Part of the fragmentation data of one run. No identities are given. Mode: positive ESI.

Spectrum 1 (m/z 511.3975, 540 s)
(511.3957 1000)
(411.3095 317)
(494.3941 300)
(191.1823 296)
(238.2231 282)
(345.1187 261)
(282.2822 247)
(409.7866 233)
(125.1284 216)
(369.2807 209)
(122.1013 206)
(251.2726 206)
(491.4521 199)
(148.0866 188)
(475.4216 181)
(128.0751 178)
(217.1931 171)
(236.2332 171)
(102.0636 160)
(493.4802 146)
(203.1778 143)
(241.0846 143)
(197.1515 139)
(393.3506 139)
(190.1657 136)
(508.4022 136)
(465.4029 132)
(287.1299 129)

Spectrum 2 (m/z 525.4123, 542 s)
(525.4135 1000)
(508.4759 322)
(236.2343 310)
(226.2159 253)
(264.2687 253)
(224.2373 245)
(254.2472 233)
(282.2761 225)
(179.1095 204)
(491.4593 182)
(242.2173 146)
(490.4722 142)
(125.0965 138)
(158.1284 136)
(255.2416 132)
(425.3145 130)
(296.2943 128)
(523.3994 125)
(207.0268 123)
(134.1074 121)
(205.1253 121)
(298.3113 121)
(509.4683 119)
(510.4979 119)
(317.2089 113)
(122.0694 109)
(187.0285 109)
(285.2689 105)

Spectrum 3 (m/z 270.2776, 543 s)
(270.2760 1000)
(254.2546 173)
(200.2097 140)
(230.1451 138)
(163.1113 128)
(175.1148 104)
(169.2009 100)
(123.1110 98)
(217.1225 98)
(253.1783 77)
(100.0861 73)
(101.0633 71)

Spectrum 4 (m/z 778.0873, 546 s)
(693.9895 1000)
(778.0851 339)
(736.0391 241)
(694.9788 175)
(561.9835 148)
(297.9330 138)
(284.2671 111)
(320.1930 110)
(738.0524 101)
(99.0807 99)
(541.9639 99)
(87.0464 93)
(285.0137 88)
(465.3186 87)
(319.2070 79)
(427.2836 77)
(579.9827 77)
(581.9764 77)
(379.2439 76)
(225.9228 75)
(246.9281 75)
(233.9868 74)
(365.1659 74)
(101.0961 73)
(655.9667 72)
(117.0891 71)
(151.0857 71)
(102.1042 70)

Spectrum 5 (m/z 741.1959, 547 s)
(299.0604 1000)
(503.1064 543)
(300.0649 299)
(429.0878 242)
(504.1093 234)
(359.0297 218)
(355.0691 215)
(239.0958 203)
(430.0870 162)
(301.0613 161)
(281.0521 129)
(431.0860 96)
(225.0429 92)
(505.1017 89)
(415.0397 88)
(341.0142 82)
(344.9793 77)
(149.0455 70)
(361.0277 62)
(356.0693 61)
(241.0941 53)
(506.1023 53)
(285.0095 51)
(357.0685 51)
(326.9675 48)
(117.0902 47)
(240.0958 47)
(303.0215 47)

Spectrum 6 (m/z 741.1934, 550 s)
(299.0627 1000)
(503.1097 520)
(429.0852 350)
(359.0254 316)
(300.0617 269)
(504.1018 216)
(117.0900 193)
(266.9994 152)
(87.0452 136)
(342.0162 128)
(345.9850 122)
(225.0371 112)
(175.1342 111)
(239.0908 110)
(281.0500 104)
(344.9742 101)
(355.0747 98)
(430.0914 98)
(301.0542 91)
(283.0338 90)
(167.1084 87)
(739.5911 84)
(326.9720 83)
(505.1167 79)
(284.0237 78)
(221.0950 74)
(216.1655 70)
(159.1160 69)

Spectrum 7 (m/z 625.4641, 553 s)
(625.4656 1000)
(622.0319 378)
(623.0284 272)
(175.1308 44)
(117.0697 33)
(376.9640 32)
(175.1498 31)
(229.9266 31)
(325.2570 30)
(366.2720 30)
(623.5386 30)
(221.1362 29)
(333.9555 29)
(99.0799 28)
(288.9257 28)
(289.9504 28)
(334.9555 27)
(240.1541 26)
(477.9738 25)
(440.4078 24)
(155.1870 22)
(398.9525 22)
(426.2870 22)
(153.1651 21)
(209.0798 21)
(355.2351 21)
(372.3487 21)
(394.9785 21)

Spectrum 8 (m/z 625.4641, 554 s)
(625.4670 1000)
(622.0291 371)
(623.0352 184)
(175.1353 58)
(228.9153 49)
(221.1400 48)
(416.9781 35)
(314.3108 28)
(393.9728 28)
(177.1169 25)
(371.3429 24)
(141.1663 24)
(233.1724 23)
(373.9592 22)
(99.1147 22)
(421.3860 22)
(279.1834 21)
(245.9404 20)
(255.2589 20)
(111.0753 20)
(125.9919 20)
(239.1531 20)
(558.0200 20)
(246.9078 19)
(307.2282 19)
(355.3859 19)
(413.9629 19)
(170.9425 18)

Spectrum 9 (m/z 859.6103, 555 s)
(859.6116 1000)
(117.0909 227)
(175.1353 74)
(255.1552 70)
(101.0547 55)
(233.1702 54)
(739.5121 53)
(297.1881 51)
(825.6447 49)
(199.0773 48)
(345.2345 46)
(381.0733 46)
(291.2261 45)
(259.1363 45)
(135.0954 42)
(198.1833 42)
(323.1727 41)
(493.3523 40)
(234.1765 39)
(327.0801 38)
(659.4468 38)
(725.5703 38)
(857.5845 38)
(313.2725 36)
(349.2615 36)
(479.3277 36)
(551.3315 36)
(557.3155 36)

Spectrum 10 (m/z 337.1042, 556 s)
(337.1034 1000)
(321.3094 309)
(295.1452 202)
(95.0807 199)
(278.9426 193)
(153.1318 177)
(165.0925 147)
(335.2260 147)
(219.2203 135)
(187.1404 131)
(97.1008 116)
(320.1639 113)
(317.1753 98)
(335.1843 98)

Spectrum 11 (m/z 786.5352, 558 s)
(124.0872 1000)
(663.4485 607)
(664.4601 363)
(551.3229 195)
(607.3861 163)
(495.2671 151)
(123.0914 131)
(439.1976 126)
(125.0839 110)
(786.5297 102)
(383.1347 78)
(665.4664 67)
(496.2776 66)
(552.3267 54)
(497.2589 43)
(784.6513 43)
(657.4868 40)
(782.6484 39)
(153.1272 39)
(440.1996 38)
(179.1104 37)
(381.2737 37)
(553.3210 36)
(608.3873 35)
(537.3316 35)
(231.2077 34)
(99.0822 33)
(111.1147 33)

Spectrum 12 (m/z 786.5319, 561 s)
(124.0878 1000)
(663.4558 971)
(664.4625 485)
(607.3966 453)
(495.2673 289)
(608.3945 229)
(551.3289 226)
(327.0783 199)
(439.1986 185)
(383.1424 184)
(125.0794 171)
(786.5312 164)
(783.6158 143)
(123.0889 136)
(440.2065 135)
(665.4566 113)
(233.1785 75)
(152.0791 65)
(312.2991 59)
(523.3804 58)
(396.3961 58)
(320.1982 56)
(608.4344 54)
(686.3395 54)
(469.2504 53)
(496.3018 53)
(784.6299 51)
(363.1667 50)

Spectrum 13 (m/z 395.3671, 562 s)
(159.1177 1000)
(105.0692 961)
(260.1322 893)
(157.1094 796)
(120.0895 757)
(85.1033 680)
(169.1164 651)
(259.2412 651)
(173.1274 641)
(379.3975 641)
(117.0899 631)
(301.2825 602)
(275.2734 583)
(297.1510 553)
(237.1881 534)
(241.1997 505)
(95.0829 476)
(255.2106 466)
(123.0803 456)
(218.1605 456)
(359.2650 437)
(155.1066 408)
(375.2416 398)
(187.1423 369)
(393.3468 369)
(237.1188 350)
(223.1762 340)
(377.3221 330)

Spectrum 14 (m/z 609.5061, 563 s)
(609.5055 1000)
(607.5314 201)
(169.1191 109)
(117.0892 95)
(592.6044 90)
(308.3410 86)
(606.5896 80)
(221.0905 77)
(595.5338 73)
(115.0764 68)
(607.4774 67)
(538.5065 64)
(333.2359 62)
(167.1068 60)
(342.3621 60)
(213.1822 59)
(95.0869 58)
(349.2332 55)
(381.3044 55)
(606.3931 55)
(240.2680 54)
(253.2178 51)
(291.2042 49)
(341.3051 49)
(591.3895 47)
(215.1689 46)
(371.1180 43)
(590.5093 43)

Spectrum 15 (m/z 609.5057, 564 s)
(609.5024 1000)
(607.5228 159)
(593.5733 68)
(313.2707 65)
(589.5853 62)
(354.3418 52)
(113.0567 52)
(221.1195 51)
(372.0972 50)
(593.6036 48)
(227.1972 47)
(221.1468 45)
(87.0436 42)
(166.1002 41)
(297.1884 41)
(441.3123 40)
(209.1864 40)
(228.8648 40)
(325.1697 40)
(592.6011 39)
(546.5223 38)
(335.3253 37)
(338.2291 36)
(298.3023 36)
(309.2788 36)
(270.1256 35)
(283.2571 34)
(200.1253 34)

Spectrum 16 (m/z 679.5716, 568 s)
(117.0910 1000)
(175.1331 896)
(173.1532 740)
(313.3080 652)
(233.1765 615)
(115.1112 527)
(255.2611 504)
(176.1362 426)
(101.0976 382)
(677.3911 364)
(677.5593 338)
(157.1235 332)
(197.2254 304)
(231.1960 262)
(143.1088 231)
(121.1026 229)
(677.5134 205)
(159.1350 200)
(291.2153 197)
(191.1281 192)
(271.2677 192)
(83.0529 190)
(407.2878 179)
(243.1583 174)
(141.1635 171)
(99.0789 169)
(642.4573 169)
(201.1256 166)

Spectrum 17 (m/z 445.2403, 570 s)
(445.2452 1000)
(443.3302 323)
(417.0731 156)
(93.0737 122)
(223.0573 116)
(329.9693 110)
(289.1703 108)
(275.1255 106)
(429.2700 100)
(211.1317 98)
(425.4469 98)
(324.9854 93)
(225.0329 87)
(275.1620 85)
(429.1043 85)
(443.3017 70)
(269.1489 64)
(426.4691 64)
(123.0791 58)

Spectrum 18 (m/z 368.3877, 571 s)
(368.3878 1000)
(177.1226 117)
(121.1001 114)
(99.0429 113)
(293.2164 102)
(203.1814 100)
(331.2238 93)
(109.0751 89)
(153.0440 86)
(291.1895 82)
(204.1810 79)
(272.2494 79)
(343.8669 77)
(147.1127 76)
(170.1053 60)
(201.1591 57)
(366.8269 54)
(351.2505 49)
(258.2290 45)
(355.0807 42)
(257.1286 29)
(193.1391 20)

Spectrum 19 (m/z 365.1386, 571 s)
(365.1363 1000)
(124.0858 199)
(165.0934 177)
(243.1253 152)
(243.1040 142)
(361.8161 130)
(345.1744 125)
(235.1376 123)
(162.1108 120)
(335.2775 120)
(363.3166 115)
(193.1576 106)
(251.0516 106)
(285.1643 91)
(270.9887 88)
(328.2642 86)
(363.2505 71)
(195.9610 61)
(309.3444 47)

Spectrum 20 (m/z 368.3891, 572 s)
(368.3895 1000)
(352.2946 110)
(349.9789 100)
(102.0908 98)
(99.0429 97)
(348.3118 94)
(366.2984 87)
(243.2181 78)
(211.1350 77)
(325.1824 70)
(162.1457 67)
(123.0835 60)
(193.0074 57)
(327.1612 54)
(326.3423 53)
(259.0434 46)
(331.2278 46)
(221.1518 43)
(269.9833 39)
(351.2117 36)

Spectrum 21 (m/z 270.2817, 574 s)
(270.2800 1000)
(97.0603 158)
(99.0805 154)
(163.0699 140)
(235.1248 102)
(194.1224 98)
(125.0549 96)
(253.1806 83)
(209.1600 71)
(235.1989 67)

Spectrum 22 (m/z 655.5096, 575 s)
(655.5100 1000)
(309.2732 78)
(225.1046 76)
(427.3061 63)
(311.2982 62)
(178.1105 60)
(203.1218 58)
(635.6600 55)
(155.1059 53)
(349.2549 52)
(615.6507 52)
(634.6469 52)
(252.1953 50)
(401.3347 50)
(111.1164 49)
(233.1842 49)
(291.2285 47)
(589.4756 47)
(295.2495 46)
(502.4218 45)
(642.5613 44)
(175.1248 39)
(340.3611 39)
(374.2378 39)
(237.2088 38)
(401.2314 38)
(401.2769 37)
(611.9557 36)

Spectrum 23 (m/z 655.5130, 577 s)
(655.5131 1000)
(281.2444 251)
(85.0645 246)
(652.5334 210)
(311.2916 191)
(395.2639 164)
(203.1312 155)
(511.3349 152)
(117.0924 145)
(261.1743 145)
(422.3111 130)
(264.2783 128)
(402.9749 128)
(653.5643 128)
(439.3634 126)
(638.5969 121)
(652.6580 121)
(291.2125 118)
(399.3281 118)
(270.1509 114)
(257.2469 106)
(378.4041 101)
(381.1963 101)
(622.8677 101)
(335.2725 99)
(383.2663 99)
(401.1902 99)
(283.1267 97)

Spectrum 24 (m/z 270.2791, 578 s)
(270.2755 1000)
(235.1661 139)
(140.0752 125)
(253.1664 122)
(137.1437 117)
(213.1481 103)
(253.1892 96)
(253.1011 89)
(251.1588 55)

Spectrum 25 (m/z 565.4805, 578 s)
(565.4766 1000)
(282.2829 537)
(310.3080 455)
(313.2757 292)
(299.3120 271)
(281.2896 209)
(327.3447 203)
(309.3339 130)
(191.1746 128)
(266.2799 114)
(254.1822 110)
(249.2163 107)
(296.3051 107)
(211.1670 104)
(179.1809 102)
(251.1659 100)
(199.1686 96)
(299.2743 95)
(241.2174 86)
(223.2057 84)
(547.5587 84)
(266.2158 81)
(293.2109 80)
(116.1150 79)
(562.3542 75)
(99.0429 73)
(550.5549 72)
(407.1375 69)

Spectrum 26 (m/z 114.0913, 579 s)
(114.0908 1000)
(96.0857 186)

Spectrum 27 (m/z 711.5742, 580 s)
(711.5775 1000)
(173.1543 316)
(175.1344 286)
(117.0902 209)
(115.1135 118)
(231.1985 114)
(709.5933 94)
(309.2764 83)
(708.5649 70)
(101.0938 66)
(228.2111 66)
(358.3748 66)
(308.2975 65)
(239.2107 63)
(255.2321 63)
(173.9117 61)
(175.0944 57)
(604.4197 56)
(176.1352 56)
(691.4409 56)
(284.2746 55)
(691.9772 55)
(425.3143 53)
(141.1676 51)
(309.2203 51)
(349.2632 50)
(157.1196 49)
(709.6978 49)

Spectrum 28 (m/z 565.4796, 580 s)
(282.2775 1000)
(310.3076 904)
(565.4787 689)
(327.3341 311)
(299.3026 299)
(300.3092 249)
(328.3442 212)
(95.0864 199)
(311.3124 185)
(547.5405 176)
(313.2651 170)
(309.3262 152)
(167.1445 138)
(236.2445 138)
(563.5659 132)
(281.2856 128)
(312.3122 126)
(247.1951 121)
(220.2135 118)
(126.1144 107)
(563.4693 107)
(237.2191 106)
(227.2030 103)
(289.1490 96)
(549.4792 95)
(193.1552 93)
(241.2236 93)
(254.2846 93)

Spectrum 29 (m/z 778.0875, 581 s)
(693.9880 1000)
(695.0135 287)
(157.1232 254)
(177.1102 248)
(246.9200 246)
(281.2473 224)
(314.9933 200)
(561.9789 194)
(736.0460 192)
(203.1733 188)
(125.0829 170)
(115.0770 168)
(227.2055 168)
(241.2167 166)
(480.0181 155)
(291.2232 153)
(225.9310 149)
(298.9289 149)
(111.0805 147)
(175.9868 144)
(500.9200 140)
(712.0422 140)
(414.2291 138)
(199.1815 136)
(133.0839 134)
(248.9133 131)
(273.2095 123)
(175.1324 121)

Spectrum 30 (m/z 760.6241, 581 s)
(760.6167 1000)
(444.3435 198)
(376.2860 185)
(281.2462 126)
(402.3398 118)
(470.3991 95)
(118.0969 89)
(127.0699 77)
(170.1170 74)
(757.5743 74)
(757.5009 62)
(233.1046 59)
(231.1357 59)
(330.1758 58)
(217.1920 56)
(309.2778 56)
(291.2513 55)
(741.5698 55)
(249.1896 53)
(264.2636 53)
(196.1376 53)
(758.5686 53)
(179.1368 51)
(175.1275 48)
(230.2030 48)
(241.1242 48)
(109.0996 43)
(166.1147 42)

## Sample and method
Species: Homo sapiens
Acquired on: maXis
Preparation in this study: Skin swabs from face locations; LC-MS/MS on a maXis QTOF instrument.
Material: facial skin swab
Time: day 1, 8 hours after first use
Treatment: Colgate facial cleanser
Title: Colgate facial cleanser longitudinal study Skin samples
